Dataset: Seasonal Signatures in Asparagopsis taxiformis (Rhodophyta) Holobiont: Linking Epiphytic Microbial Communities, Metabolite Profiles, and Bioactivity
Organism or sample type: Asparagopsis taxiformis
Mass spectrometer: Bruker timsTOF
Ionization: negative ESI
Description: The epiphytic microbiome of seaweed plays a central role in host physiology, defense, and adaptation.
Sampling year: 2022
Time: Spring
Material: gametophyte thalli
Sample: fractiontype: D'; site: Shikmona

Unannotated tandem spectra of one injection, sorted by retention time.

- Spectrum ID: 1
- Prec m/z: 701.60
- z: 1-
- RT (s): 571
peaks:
(126.91;11)
(227.20;3)
(312.29;2)
(312.29;6)
(313.29;4)
(497.29;3)
(516.29;3)
(641.57;100)
(642.58;50)
(643.58;10)
(644.86;2)
$$$$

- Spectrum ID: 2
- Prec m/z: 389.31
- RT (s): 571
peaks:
(295.27;39)
(329.29;100)
$$$$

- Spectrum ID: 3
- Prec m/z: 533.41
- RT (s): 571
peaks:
(124.93;3)
(126.91;16)
(192.06;4)
(473.39;100)
(474.39;40)
(475.38;3)
(475.39;5)
$$$$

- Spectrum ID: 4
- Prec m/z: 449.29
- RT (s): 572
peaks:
(363.18;100)
(364.19;22)
(433.26;77)
(434.27;18)
(435.26;20)
$$$$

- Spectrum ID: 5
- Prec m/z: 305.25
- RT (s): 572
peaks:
(124.56;15)
(126.91;17)
(172.30;14)
(219.09;59)
(289.16;29)
(290.17;15)
(305.20;16)
(305.25;100)
$$$$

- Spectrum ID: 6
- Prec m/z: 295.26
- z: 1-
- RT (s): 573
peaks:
(202.55;2)
(295.22;3)
(295.24;4)
(295.26;100)
$$$$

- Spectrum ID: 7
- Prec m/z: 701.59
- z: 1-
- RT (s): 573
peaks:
(126.91;6)
(312.29;9)
(456.27;3)
(476.27;2)
(516.29;3)
(641.57;100)
(642.53;2)
(642.58;54)
(643.55;4)
(643.58;15)
$$$$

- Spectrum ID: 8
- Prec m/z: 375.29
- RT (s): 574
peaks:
(222.90;80)
(281.25;100)
$$$$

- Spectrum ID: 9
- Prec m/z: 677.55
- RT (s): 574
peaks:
(126.90;100)
$$$$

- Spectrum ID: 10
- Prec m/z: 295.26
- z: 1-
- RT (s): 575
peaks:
(151.98;2)
(295.19;3)
(295.26;100)
$$$$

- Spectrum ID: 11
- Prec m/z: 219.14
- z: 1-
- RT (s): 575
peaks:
(219.14;100)
$$$$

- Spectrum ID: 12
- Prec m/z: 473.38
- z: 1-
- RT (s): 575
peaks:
(457.35;16)
(473.28;13)
(473.39;100)
$$$$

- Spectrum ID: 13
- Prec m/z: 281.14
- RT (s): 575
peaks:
(100.86;3)
(182.80;4)
(281.25;100)
$$$$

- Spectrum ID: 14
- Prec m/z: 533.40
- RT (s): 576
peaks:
(126.90;6)
(473.38;100)
(474.39;25)
(475.38;8)
(533.35;6)
$$$$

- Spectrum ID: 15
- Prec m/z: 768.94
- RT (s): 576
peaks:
(126.91;100)
(255.23;5)
(295.26;19)
(315.20;6)
(766.49;15)
$$$$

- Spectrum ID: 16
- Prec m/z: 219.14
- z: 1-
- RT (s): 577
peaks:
(219.14;100)
$$$$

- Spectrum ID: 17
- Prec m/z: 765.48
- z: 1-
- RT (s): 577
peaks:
(126.90;38)
(765.48;100)
$$$$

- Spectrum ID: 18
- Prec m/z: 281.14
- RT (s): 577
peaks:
(281.23;5)
(281.25;100)
$$$$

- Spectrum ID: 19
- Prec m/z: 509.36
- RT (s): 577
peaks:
(101.06;57)
(126.90;100)
(151.11;56)
(509.26;84)
$$$$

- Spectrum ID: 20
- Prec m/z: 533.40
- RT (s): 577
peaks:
(126.91;11)
(457.35;3)
(473.38;100)
(474.39;38)
(475.37;3)
(475.39;9)
(533.36;3)
$$$$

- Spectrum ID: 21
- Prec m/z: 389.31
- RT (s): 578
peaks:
(329.29;100)
$$$$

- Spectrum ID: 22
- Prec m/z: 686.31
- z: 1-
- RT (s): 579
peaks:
(126.90;33)
(134.89;10)
(220.15;9)
(312.29;40)
(641.58;100)
(641.61;11)
(642.58;61)
$$$$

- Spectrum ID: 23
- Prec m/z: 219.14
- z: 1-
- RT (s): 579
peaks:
(219.14;100)
$$$$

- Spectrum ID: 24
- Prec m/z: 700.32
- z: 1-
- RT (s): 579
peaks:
(126.90;4)
(305.00;3)
(312.29;40)
(313.29;6)
(456.27;5)
(476.28;4)
(477.28;2)
(496.28;8)
(516.29;6)
(641.57;100)
(642.58;23)
$$$$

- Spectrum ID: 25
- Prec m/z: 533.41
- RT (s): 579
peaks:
(126.91;10)
(192.07;2)
(210.08;2)
(473.39;100)
(474.39;37)
(475.39;12)
$$$$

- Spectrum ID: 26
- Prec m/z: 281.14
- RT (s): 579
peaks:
(237.96;4)
(281.25;100)
$$$$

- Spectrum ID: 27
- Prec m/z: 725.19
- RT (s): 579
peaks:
(126.91;100)
(233.15;12)
(515.18;17)
(516.19;13)
(517.19;14)
(725.19;17)
$$$$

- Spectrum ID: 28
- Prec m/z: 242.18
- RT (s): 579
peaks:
(225.15;82)
(226.15;51)
(242.17;100)
$$$$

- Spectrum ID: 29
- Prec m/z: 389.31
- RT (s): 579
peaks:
(329.28;52)
(329.29;100)
$$$$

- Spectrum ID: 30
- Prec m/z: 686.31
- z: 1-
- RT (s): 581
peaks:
(101.06;7)
(126.91;22)
(241.22;9)
(312.29;52)
(314.30;7)
(456.27;8)
(516.27;9)
(641.57;100)
(642.58;43)
$$$$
